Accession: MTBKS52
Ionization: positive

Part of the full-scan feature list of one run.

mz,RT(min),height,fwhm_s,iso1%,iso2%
693.148,13.52,1.9e1,4,-,-
537.656,13.53,2.3e1,6,-,-
621.276,13.53,1.4e1,5,-,-
973.361,13.54,2.9e1,4,-,-
709.113,13.54,2.5e1,5,-,-
512.187,13.55,5.1e1,3,-,-
888.453,13.55,3.9e1,6,-,-
137.965,13.55,1.5e1,3,-,-
338.265,13.56,3.2e1,5,-,-
582.156,13.56,1.8e1,5,-,-
543.145,13.56,2.8e1,9,-,-
530.352,13.56,2.0e1,8,-,-
919.454,13.56,2.0e1,6,-,-
272.082,13.56,1.9e1,3,-,-
184.982,13.57,5.2e1,6,-,-
633.358,13.57,2.1e1,5,-,-
223.984,13.57,2.0e1,5,-,-
839.429,13.57,1.9e1,6,-,-
101.075,13.57,1.6e1,6,-,-
539.656,13.58,1.9e1,4,-,-
641.066,13.58,1.8e1,7,-,-
110.024,13.59,1.8e1,3,-,-
673.376,13.60,1.5e1,7,-,-
840.438,13.60,1.4e1,3,-,-
263.231,13.61,2.6e1,6,-,-
241.875,13.61,1.6e1,4,-,-
143.962,13.63,5.3e1,6,-,-
243.876,13.63,3.0e1,6,-,-
313.249,13.63,2.9e1,4,-,-
186.977,13.63,2.4e1,9,-,-
145.958,13.63,2.2e1,3,-,-
673.382,13.63,1.4e1,3,-,-
184.985,13.65,4.6e1,2,-,-
418.217,13.65,2.5e1,4,-,-
580.155,13.66,1.4e1,4,-,-
435.224,13.67,3.3e1,8,-,-
291.596,13.67,1.6e1,3,-,-
158.962,13.68,2.0e1,4,-,-
142.991,13.69,1.6e1,7,-,-
489.152,13.69,1.4e1,4,-,-
145.953,13.70,2.1e1,6,-,-
112.521,13.71,3.6e1,65,-,-
607.209,13.72,3.4e1,4,-,-
333.117,13.72,2.1e1,3,-,-
277.206,13.72,2.5e1,5,-,-
110.021,13.72,1.9e1,7,-,-
457.205,13.73,4.6e1,14,-,-
113.019,13.73,3.0e1,32,-,-
165.994,13.74,1.6e1,5,-,-
111.524,13.75,5.8e1,38,-,-
376.296,13.75,2.0e1,6,-,-
101.075,13.75,1.7e1,5,-,-
263.226,13.76,3.4e1,10,-,-
115.968,13.77,2.8e1,26,-,-
545.344,13.78,3.3e1,4,-,-
110.021,13.78,2.3e1,14,-,-
117.966,13.78,1.6e1,5,-,-
182.963,13.81,3.2e1,19,-,-
280.258,13.81,2.2e1,6,-,-
517.352,13.82,1.9e1,4,-,-
473.311,13.83,1.7e1,3,-,-
493.138,13.83,1.6e1,2,-,-
184.982,13.83,7.0e1,18,-,-
429.293,13.83,1.7e1,3,-,-
457.210,13.84,3.6e1,7,-,-
417.220,13.85,5.7e1,3,-,-
337.257,13.87,6.1e1,5,-,-
100.016,13.87,2.4e1,10,-,-
111.524,13.88,5.9e1,24,-,-
243.879,13.88,4.3e1,21,-,-
154.971,13.88,1.4e1,3,-,-
385.270,13.89,1.5e1,4,-,-
491.125,13.90,2.5e1,4,-,-
165.989,13.91,1.7e1,10,-,-
284.901,13.94,1.6e1,4,-,-
143.961,13.94,6.0e1,26,-,-
245.871,13.94,1.8e1,11,-,-
571.423,13.95,1.6e1,5,-,-
457.201,13.96,3.3e1,4,-,-
263.233,13.96,2.0e1,5,-,-
311.251,13.98,2.8e1,5,-,-
418.227,13.98,1.8e1,4,-,-
182.963,13.99,3.7e1,4,-,-
145.956,13.99,3.0e1,11,-,-
600.379,14.00,3.2e1,4,-,-
550.347,14.00,2.2e1,3,-,-
111.520,14.00,4.6e1,4,-,-
615.368,14.00,2.4e1,5,-,-
245.871,14.01,2.3e1,9,-,-
113.020,14.02,2.8e1,9,-,-
184.985,14.03,6.3e1,13,-,-
140.998,14.05,4.7e1,29,-,-
101.076,14.05,2.7e1,18,-,-
182.966,14.05,2.7e1,5,-,-
141.959,14.05,2.2e1,3,-,-
445.089,14.05,1.6e1,3,-,-
355.266,14.06,6.9e1,5,28,-
264.232,14.06,2.7e1,4,-,-
142.992,14.07,2.4e1,19,-,-
245.221,14.08,4.9e1,4,-,-
101.513,14.11,1.6e1,6,-,-
141.981,14.12,3.5e1,6,-,-
443.306,14.12,2.1e1,4,-,-
284.895,14.13,2.0e1,3,-,-
100.017,14.13,1.8e1,12,-,-
320.246,14.13,1.6e1,5,-,-
235.163,14.14,3.1e1,5,-,-
110.024,14.15,1.4e1,9,-,-
261.212,14.16,7.6e1,6,-,-
333.135,14.16,7.0e1,3,-,-
600.370,14.16,5.9e1,6,-,-
309.090,14.16,2.7e1,6,-,-
435.063,14.16,2.6e1,5,-,-
225.038,14.16,2.3e1,4,-,-
137.134,14.16,1.5e1,5,-,-
339.136,14.16,2.7e1,2,-,-
109.105,14.16,2.3e1,4,-,-
245.876,14.18,2.0e1,8,-,-
101.074,14.19,2.3e1,11,-,-
245.870,14.21,2.5e1,8,-,-
815.322,14.21,2.5e1,4,-,-
767.330,14.21,2.5e1,5,-,-
384.174,14.22,7.4e1,6,-,-
335.242,14.22,5.7e1,7,-,-
728.435,14.23,7.5e1,7,45,-
145.954,14.23,2.2e1,3,-,-
142.988,14.24,1.9e1,10,-,-
615.174,14.25,1.5e1,4,-,-
735.387,14.26,4.3e1,3,-,-
243.877,14.26,4.2e1,8,-,-
182.960,14.26,3.1e1,9,-,-
335.131,14.26,2.7e1,4,-,-
694.417,14.26,1.7e1,4,-,-
337.258,14.27,6.6e1,12,-,-
385.173,14.27,4.4e1,8,-,-
352.300,14.27,3.2e1,3,-,-
433.217,14.27,2.7e1,5,-,-
729.431,14.27,2.6e1,3,-,-
581.357,14.29,8.1e1,5,-,-
263.231,14.29,5.9e1,4,-,-
673.363,14.29,5.6e1,6,-,-
813.322,14.29,3.6e1,7,-,-
186.979,14.29,3.4e1,7,-,-
355.263,14.29,3.1e1,5,-,-
632.357,14.29,2.4e1,7,-,-
299.189,14.29,2.2e1,3,-,-
583.365,14.30,8.0e1,4,-,-
383.239,14.30,6.4e1,6,-,-
291.186,14.30,2.0e1,5,-,-
578.521,14.30,1.4e1,7,-,-
672.370,14.31,8.3e1,3,-,-
113.017,14.31,3.3e1,9,-,-
167.103,14.31,2.9e1,5,-,-
233.144,14.31,2.4e1,4,-,-
660.420,14.31,2.4e1,4,-,-
576.493,14.31,1.5e1,4,-,-
317.197,14.32,5.0e1,5,-,-
165.992,14.32,2.3e1,3,-,-
564.503,14.32,1.8e1,4,-,-
594.555,14.32,1.5e1,5,-,-
417.219,14.33,3.6e1,12,-,-
590.535,14.33,1.6e1,5,-,-
184.983,14.34,7.2e1,19,-,-
115.969,14.34,2.8e1,17,-,-
273.154,14.34,1.8e1,3,-,-
144.983,14.34,1.5e1,8,-,-
111.524,14.35,5.0e1,10,-,-
145.957,14.35,2.9e1,12,-,-
611.178,14.35,1.4e1,3,-,-
613.180,14.36,6.2e1,5,-,-
554.513,14.36,1.5e1,6,-,-
140.998,14.37,4.3e1,3,-,-
615.168,14.38,3.1e1,10,-,-
480.420,14.38,1.7e1,8,-,-
284.896,14.38,1.8e1,4,-,-
141.982,14.39,5.1e1,11,-,-
142.991,14.39,2.0e1,14,-,-
615.184,14.40,3.4e1,4,-,-
579.239,14.40,3.2e1,7,-,-
613.168,14.41,6.3e1,10,-,-
111.521,14.41,5.5e1,4,-,-
100.013,14.41,1.6e1,9,-,-
540.149,14.42,4.8e1,4,-,-
186.979,14.42,3.4e1,8,-,-
165.988,14.42,2.0e1,8,-,-
271.081,14.43,4.0e1,4,-,-
578.149,14.43,2.3e1,4,-,-
331.270,14.43,2.6e1,7,-,-
110.022,14.43,1.8e1,32,-,-
578.155,14.44,2.6e1,4,-,-
494.438,14.44,1.5e1,8,-,-
543.148,14.47,2.7e1,4,-,-
271.583,14.47,2.3e1,14,54,-
592.527,14.47,1.4e1,3,-,-
367.169,14.48,3.8e1,6,-,-
537.149,14.48,3.2e1,4,-,-
622.579,14.49,1.4e1,4,-,-
578.148,14.49,3.1e1,5,-,-
507.228,14.49,2.9e1,5,-,-
352.308,14.49,2.2e1,2,-,-
